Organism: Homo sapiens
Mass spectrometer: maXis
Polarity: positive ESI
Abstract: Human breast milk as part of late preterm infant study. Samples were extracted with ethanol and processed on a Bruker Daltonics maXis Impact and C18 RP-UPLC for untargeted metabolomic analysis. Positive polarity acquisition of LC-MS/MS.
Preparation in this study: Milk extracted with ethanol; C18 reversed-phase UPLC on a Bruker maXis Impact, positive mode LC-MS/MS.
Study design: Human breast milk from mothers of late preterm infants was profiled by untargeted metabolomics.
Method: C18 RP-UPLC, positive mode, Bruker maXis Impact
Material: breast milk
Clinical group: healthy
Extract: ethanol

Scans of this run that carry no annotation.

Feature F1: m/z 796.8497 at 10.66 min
peak	peak_mz	rel_int
1	89.0585	16
2	133.0844	19
3	147.0474	16
4	163.0802	17
5	177.1142	16
6	239.0987	19
7	796.8461	999

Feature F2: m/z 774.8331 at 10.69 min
peak	peak_mz	rel_int
1	774.3334	997
2	774.8337	999
3	775.3312	896

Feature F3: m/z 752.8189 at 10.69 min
peak	peak_mz	rel_int
1	752.3187	999
2	752.8177	959
3	753.1431	21
4	753.2076	23
5	753.3189	992

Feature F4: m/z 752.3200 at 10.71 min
peak	peak_mz	rel_int
1	163.0790	36
2	752.3208	999

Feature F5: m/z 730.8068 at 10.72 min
peak	peak_mz	rel_int
1	730.3076	714
2	730.8071	999
3	731.3068	961

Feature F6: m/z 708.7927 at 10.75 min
peak	peak_mz	rel_int
1	708.2946	985
2	708.7919	999

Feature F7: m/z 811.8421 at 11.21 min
peak	peak_mz	rel_int
1	811.2545	52
2	811.3416	855
3	811.8411	999

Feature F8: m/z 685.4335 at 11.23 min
peak	peak_mz	rel_int
1	685.4367	999
